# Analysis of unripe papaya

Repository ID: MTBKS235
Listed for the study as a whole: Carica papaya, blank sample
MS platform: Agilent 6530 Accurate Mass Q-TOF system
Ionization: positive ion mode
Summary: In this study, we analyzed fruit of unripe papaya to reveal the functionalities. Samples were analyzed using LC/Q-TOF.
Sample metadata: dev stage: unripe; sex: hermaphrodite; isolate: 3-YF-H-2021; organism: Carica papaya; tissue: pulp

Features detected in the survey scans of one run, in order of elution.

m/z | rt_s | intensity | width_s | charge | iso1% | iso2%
421.320 | 2003 | 1.5e3 | 32 | - | - | -
457.271 | 2003 | 1.4e3 | 14 | - | - | -
193.143 | 2004 | 1.4e3 | 20 | - | - | -
760.574 | 2005 | 1.7e3 | 43 | - | - | -
450.354 | 2005 | 3.0e3 | 63 | 1 | 38 | -
600.465 | 2006 | 3.5e3 | 7 | 1 | 37 | 14
172.096 | 2007 | 2.3e3 | 7 | - | - | -
313.362 | 2007 | 1.6e3 | 1 | - | - | -
270.169 | 2009 | 1.6e3 | 5 | - | - | -
103.955 | 2009 | 1.3e3 | 71 | - | - | -
642.430 | 2010 | 1.4e3 | 8 | - | - | -
405.297 | 2011 | 1.5e3 | 12 | - | - | -
275.255 | 2011 | 1.5e3 | 7 | - | - | -
400.163 | 2012 | 1.3e3 | 2 | - | - | -
284.326 | 2012 | 1.3e3 | 4 | - | - | -
424.359 | 2012 | 1.4e3 | 15 | - | - | -
172.100 | 2012 | 1.9e3 | 2 | - | - | -
275.257 | 2013 | 1.4e3 | 1 | - | - | -
228.195 | 2013 | 2.6e3 | 29 | - | - | -
808.374 | 2014 | 1.6e3 | 5 | 2 | 74 | -
255.248 | 2014 | 1.8e3 | 7 | - | - | -
386.147 | 2014 | 1.2e3 | 4 | - | - | -
400.166 | 2015 | 1.4e3 | 2 | - | - | -
457.268 | 2016 | 1.3e3 | 10 | - | - | -
380.334 | 2016 | 2.0e3 | 8 | - | - | -
394.314 | 2016 | 1.3e3 | 4 | - | - | -
230.246 | 2017 | 1.3e3 | 19 | - | - | -
394.319 | 2017 | 1.3e3 | 4 | - | - | -
344.311 | 2017 | 1.4e3 | 5 | - | - | -
642.436 | 2018 | 1.2e3 | 15 | - | - | -
151.096 | 2018 | 1.6e3 | 6 | - | - | -
270.168 | 2019 | 1.5e3 | 8 | - | - | -
464.358 | 2019 | 1.6e3 | 6 | 1 | 40 | -
130.050 | 2019 | 1.7e3 | 22 | - | - | -
368.422 | 2020 | 2.3e3 | 27 | 1 | 35 | -
427.305 | 2020 | 1.4e3 | 5 | - | - | -
205.138 | 2020 | 1.2e3 | 9 | - | - | -
336.312 | 2020 | 3.2e3 | 9 | 1 | 25 | -
391.282 | 2020 | 2.4e3 | 39 | - | - | -
205.085 | 2020 | 2.6e3 | 12 | - | - | -
